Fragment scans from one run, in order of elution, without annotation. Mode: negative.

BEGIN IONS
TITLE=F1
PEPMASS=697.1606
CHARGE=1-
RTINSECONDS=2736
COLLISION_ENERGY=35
252.7947 102
272.3141 120
287.9839 23
307.0759 61
331.4000 110
339.9014 90
347.0526 79
357.3140 121
398.9801 55
403.4454 84
405.1265 58
433.4744 48
485.3907 37
503.3489 162
528.5870 96
563.3343 423
564.4120 128
567.1035 199
579.7366 156
591.5158 70
609.4393 290
624.5175 40
625.1321 104
649.5558 112
651.1104 79
652.6368 126
653.4107 999
661.7175 169
666.3723 47
677.0898 75
678.3320 141
679.3928 71
END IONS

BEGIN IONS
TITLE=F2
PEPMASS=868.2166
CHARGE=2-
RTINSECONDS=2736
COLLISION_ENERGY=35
434.5494 585
516.2655 885
706.5739 273
726.7092 486
808.5606 493
824.2845 378
847.8240 999
849.8243 759
1172.2329 308
END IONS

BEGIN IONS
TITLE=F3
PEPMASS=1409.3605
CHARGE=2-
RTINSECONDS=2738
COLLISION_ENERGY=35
1410.6420 999
END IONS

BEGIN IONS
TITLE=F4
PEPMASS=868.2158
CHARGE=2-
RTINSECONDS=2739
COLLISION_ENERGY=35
373.4878 152
392.0273 216
419.0986 173
504.1779 113
526.1761 155
563.4467 799
564.2185 999
565.5529 156
632.1799 550
725.9323 120
740.2105 119
780.6808 457
793.6577 335
832.6308 202
842.3331 848
850.7181 275
1172.2948 444
1173.1804 308
END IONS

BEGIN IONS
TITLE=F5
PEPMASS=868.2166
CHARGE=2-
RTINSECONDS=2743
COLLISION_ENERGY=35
254.1076 182
293.0688 230
306.1434 443
444.1551 81
463.1622 487
477.3322 999
497.2913 97
523.0848 169
546.6001 63
562.3260 311
563.4545 102
564.2651 578
577.4542 87
578.1252 166
587.2187 69
596.3520 172
611.4722 67
637.1624 156
661.4141 71
673.3674 377
678.5997 246
722.3324 157
727.1851 257
740.2277 429
749.3718 271
753.7061 129
820.8984 577
825.4888 193
834.0022 129
845.6411 347
849.2225 289
850.0566 388
851.1348 826
989.3340 79
1172.8998 346
1173.8684 66
END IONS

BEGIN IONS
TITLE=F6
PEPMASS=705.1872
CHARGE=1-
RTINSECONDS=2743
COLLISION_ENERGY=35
241.0658 185
413.3862 873
435.1647 999
526.1469 70
563.4256 500
590.5146 243
643.0633 255
659.5469 250
661.2581 330
662.3685 456
687.4887 699
END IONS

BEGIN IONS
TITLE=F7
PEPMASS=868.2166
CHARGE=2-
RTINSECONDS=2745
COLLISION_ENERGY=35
272.1370 180
291.2845 102
304.2063 303
306.1143 999
323.2832 383
340.5132 106
416.4252 129
453.2503 68
463.1619 102
477.1437 123
507.1854 88
518.5506 243
521.0234 120
555.2272 96
561.0601 112
563.1016 596
564.2489 169
588.0447 162
593.1012 190
625.1157 155
655.4107 209
663.6808 253
672.3210 77
675.6676 82
706.5934 316
727.4038 105
739.4792 199
740.3720 433
772.8476 125
808.6065 355
820.8792 141
824.2296 127
851.0428 844
851.6971 195
1172.2545 137
1174.4176 379
END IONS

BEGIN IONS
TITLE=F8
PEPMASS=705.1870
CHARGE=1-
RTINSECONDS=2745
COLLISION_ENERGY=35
269.1677 365
311.2050 135
312.1368 440
413.4155 621
509.4588 999
528.6698 393
616.7531 199
618.6412 390
631.3774 280
645.2372 109
659.3775 662
686.3995 349
687.5220 304
END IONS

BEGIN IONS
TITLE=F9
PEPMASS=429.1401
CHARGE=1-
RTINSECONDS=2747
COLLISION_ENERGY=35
383.1302 999
END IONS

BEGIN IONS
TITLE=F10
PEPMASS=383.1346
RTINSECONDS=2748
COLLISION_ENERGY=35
134.0606 27
159.9928 117
164.0432 326
175.0835 366
179.0326 999
192.9982 154
323.2868 38
368.1208 60
END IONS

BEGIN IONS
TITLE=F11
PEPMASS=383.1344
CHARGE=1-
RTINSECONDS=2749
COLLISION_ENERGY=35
160.0617 55
164.0747 421
175.0266 229
179.0764 999
193.1173 93
221.1413 22
END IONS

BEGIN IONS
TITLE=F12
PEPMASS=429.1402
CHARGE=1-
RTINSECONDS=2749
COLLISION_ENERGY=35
240.9223 50
252.9775 32
273.2601 29
349.2830 35
383.1837 999
386.3035 48
411.4532 62
END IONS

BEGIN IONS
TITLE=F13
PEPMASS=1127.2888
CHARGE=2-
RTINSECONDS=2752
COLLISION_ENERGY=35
563.2473 999
833.2002 77
885.6234 69
950.5825 121
965.4016 889
1109.2832 243
END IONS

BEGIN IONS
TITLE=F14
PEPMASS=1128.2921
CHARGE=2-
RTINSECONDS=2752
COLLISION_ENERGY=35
431.3812 29
563.2269 999
564.2543 82
END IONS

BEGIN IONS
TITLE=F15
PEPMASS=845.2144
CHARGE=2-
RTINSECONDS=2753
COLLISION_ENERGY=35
269.0215 25
276.3792 21
306.0693 41
323.3627 40
337.2107 38
422.7112 23
459.4506 27
471.1809 24
477.1515 24
489.3257 112
504.2578 24
563.2171 999
564.3934 27
590.6760 27
601.3973 22
615.4346 30
677.4100 129
682.9936 83
716.2096 21
738.2917 22
754.4326 28
766.6384 31
800.3917 133
801.3552 80
809.6048 30
826.6057 84
827.4443 230
1126.9214 751
END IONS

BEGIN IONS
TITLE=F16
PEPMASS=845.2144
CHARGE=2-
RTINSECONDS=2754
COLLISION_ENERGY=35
563.3158 999
1126.8824 725
END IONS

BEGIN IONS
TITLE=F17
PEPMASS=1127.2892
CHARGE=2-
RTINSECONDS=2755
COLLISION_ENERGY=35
563.1365 999
785.1630 41
856.7064 213
893.4951 155
1378.4473 335
END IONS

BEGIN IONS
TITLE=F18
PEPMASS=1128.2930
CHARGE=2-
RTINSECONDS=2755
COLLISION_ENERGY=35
563.2351 999
564.3414 25
END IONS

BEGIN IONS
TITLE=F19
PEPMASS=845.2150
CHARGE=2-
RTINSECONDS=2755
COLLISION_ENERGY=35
304.3172 30
306.1062 37
353.0466 78
452.2626 35
471.3121 175
477.2067 192
489.3985 51
563.3069 999
577.1514 27
640.3744 20
640.9869 26
647.3830 21
650.1325 30
664.3268 22
677.3214 225
683.3304 184
781.8798 43
799.3284 20
800.5165 87
801.5591 44
823.2000 27
826.6533 51
827.3950 271
1126.8722 779
END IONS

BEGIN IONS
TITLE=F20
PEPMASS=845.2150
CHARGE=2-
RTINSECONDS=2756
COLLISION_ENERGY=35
563.2292 999
1126.8832 679
END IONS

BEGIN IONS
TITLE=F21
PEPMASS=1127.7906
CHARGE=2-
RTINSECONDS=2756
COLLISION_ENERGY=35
563.2345 999
END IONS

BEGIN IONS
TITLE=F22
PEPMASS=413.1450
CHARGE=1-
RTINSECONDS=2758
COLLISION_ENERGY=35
179.0995 125
194.0144 620
208.9931 999
353.2019 23
END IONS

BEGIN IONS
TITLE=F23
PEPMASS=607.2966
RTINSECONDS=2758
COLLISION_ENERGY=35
190.1328 80
193.1935 61
255.0731 47
259.2322 34
269.1948 122
270.2112 40
271.1281 35
293.2766 63
311.1894 95
314.2196 39
331.2982 33
337.0891 616
397.2327 125
399.2668 28
403.3345 42
427.0029 166
431.2562 999
445.4980 115
449.3121 33
455.1639 141
457.4070 24
463.3315 38
475.4846 258
496.9828 75
535.5322 82
549.0453 75
561.3457 76
562.1925 33
563.5408 224
565.2673 79
576.6495 105
585.1993 115
587.3801 924
588.4597 28
589.4127 111
592.3124 102
END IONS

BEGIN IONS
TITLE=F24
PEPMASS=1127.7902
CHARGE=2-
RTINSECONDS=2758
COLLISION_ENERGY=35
563.2371 999
END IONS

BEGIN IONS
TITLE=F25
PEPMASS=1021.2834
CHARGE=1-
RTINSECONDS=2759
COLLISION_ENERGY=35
329.1653 285
497.1259 199
531.0734 675
622.5521 100
676.5836 427
745.9098 810
842.4501 999
866.4418 907
932.9661 743
935.9618 487
975.6238 313
978.3735 702
992.5188 129
1004.4919 445
END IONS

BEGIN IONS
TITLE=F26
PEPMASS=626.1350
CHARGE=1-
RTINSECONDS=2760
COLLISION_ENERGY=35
253.2419 35
254.1217 44
325.3406 20
399.0924 122
417.1035 162
441.1017 23
442.3798 29
457.1818 23
463.0825 35
481.4147 58
554.9671 33
563.2932 999
583.2687 20
607.4735 108
608.2503 35
611.3120 26
616.9644 20
END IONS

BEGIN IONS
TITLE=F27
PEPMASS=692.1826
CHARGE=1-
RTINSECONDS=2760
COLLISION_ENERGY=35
273.2571 38
317.2543 39
335.1729 248
336.2691 44
563.2675 999
631.1712 53
END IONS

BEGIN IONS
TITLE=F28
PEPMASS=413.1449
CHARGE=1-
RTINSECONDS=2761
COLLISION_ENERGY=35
179.0719 111
194.0040 623
208.9782 999
END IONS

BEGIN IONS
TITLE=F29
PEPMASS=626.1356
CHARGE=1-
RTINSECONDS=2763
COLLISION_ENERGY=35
217.2128 43
234.2001 70
281.0395 50
289.3148 64
295.2483 132
296.3160 45
296.9868 47
312.0934 49
324.3417 47
325.2610 37
330.8080 43
344.3130 57
354.9422 23
366.0314 56
379.2040 24
399.2221 310
400.4243 160
407.3849 43
412.3115 80
415.1497 161
417.2429 601
452.3333 22
459.5267 60
463.5110 174
493.7247 106
521.6785 36
525.3524 63
537.6879 90
563.4086 999
581.3519 222
593.4202 87
605.4077 32
607.2497 415
610.6624 147
END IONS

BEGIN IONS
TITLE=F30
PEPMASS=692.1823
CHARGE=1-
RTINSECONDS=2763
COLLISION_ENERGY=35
229.0220 25
257.2472 26
273.2104 97
317.1230 85
318.2138 22
335.1300 999
336.2092 87
355.4367 24
515.3839 57
563.2404 468
587.2825 35
599.2581 21
604.4299 51
631.2485 135
632.4584 44
646.3596 57
659.2613 87
660.4660 56
END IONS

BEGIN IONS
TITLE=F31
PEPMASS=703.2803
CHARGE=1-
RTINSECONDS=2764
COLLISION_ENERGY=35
233.2362 89
377.2740 50
395.3037 281
509.3264 401
527.3859 999
571.3454 20
585.5248 25
597.4594 26
603.1790 23
641.4089 102
643.4070 62
659.3759 25
685.3384 607
END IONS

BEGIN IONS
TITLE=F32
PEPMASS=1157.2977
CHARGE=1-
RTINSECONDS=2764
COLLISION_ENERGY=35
329.2084 999
486.4437 439
503.9903 296
540.5806 120
563.3672 435
687.6481 85
703.4307 360
738.7954 483
815.5685 154
886.4530 351
977.3206 332
1109.0991 289
1126.5668 657
1138.6697 187
1139.5886 333
END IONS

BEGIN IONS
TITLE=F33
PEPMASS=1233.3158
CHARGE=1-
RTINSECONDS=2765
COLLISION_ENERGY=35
427.1676 272
624.4643 569
640.2006 200
645.4059 444
847.3833 480
1188.5354 238
1212.4114 130
1213.0217 999
END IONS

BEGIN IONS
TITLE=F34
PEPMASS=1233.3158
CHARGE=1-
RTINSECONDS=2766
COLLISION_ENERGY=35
636.4061 302
645.2393 184
909.6644 125
1071.3201 78
1110.9375 186
1213.0225 999
1214.7473 555
END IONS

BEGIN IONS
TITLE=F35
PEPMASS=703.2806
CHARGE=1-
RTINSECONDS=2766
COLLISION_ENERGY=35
233.1065 81
377.2986 63
395.3132 262
509.3681 295
527.3385 999
623.4810 51
641.3384 67
643.4422 98
659.3764 23
672.4765 22
685.4166 563
END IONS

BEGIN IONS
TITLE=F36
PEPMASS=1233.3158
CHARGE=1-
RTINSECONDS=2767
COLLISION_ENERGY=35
458.0116 832
519.0805 693
527.2699 719
599.1158 224
669.0236 442
708.3122 580
857.8713 332
881.3815 365
911.4840 557
942.0131 935
964.3910 392
1009.0317 805
1054.2178 99
1058.4177 715
1128.2544 999
1189.9619 605
1214.0983 361
1214.9480 825
1216.8022 583
END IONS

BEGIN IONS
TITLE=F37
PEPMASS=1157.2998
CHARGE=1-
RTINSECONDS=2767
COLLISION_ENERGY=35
504.4576 249
541.3977 215
563.3855 93
593.3623 172
600.2773 99
837.1215 153
883.3041 120
929.4274 178
1009.3608 999
1108.8342 153
1139.9368 139
END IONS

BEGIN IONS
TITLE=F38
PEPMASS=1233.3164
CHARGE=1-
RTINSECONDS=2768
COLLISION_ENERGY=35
565.4518 430
570.2109 236
682.7179 180
699.4865 999
815.4105 484
827.1565 412
900.2860 264
929.2577 959
934.6820 538
981.5350 375
1086.3253 938
1117.2102 769
1213.3451 542
1215.7419 798
END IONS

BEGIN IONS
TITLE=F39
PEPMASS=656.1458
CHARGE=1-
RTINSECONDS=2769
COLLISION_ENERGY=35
200.1252 38
211.2599 21
314.3803 22
343.1709 24
415.2472 22
417.3775 150
429.2357 70
447.2701 84
457.2717 168
498.7010 42
513.3051 95
522.4727 68
554.6362 75
555.4535 29
593.2601 999
612.1652 132
637.3334 53
638.3316 66
END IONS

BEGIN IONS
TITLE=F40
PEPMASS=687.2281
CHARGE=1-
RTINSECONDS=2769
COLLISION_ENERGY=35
311.1119 999
327.1390 26
507.2093 703
639.3533 31
657.2761 60
669.0611 26
END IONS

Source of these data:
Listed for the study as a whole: Petroselinum crispum, blank sample
MS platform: LTQ-FT (Thermo Fisher Scientific)
This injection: tissue: root; organism: Petroselinum crispum; cultivar: Paramount
Data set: LC-MS analysis of parsley
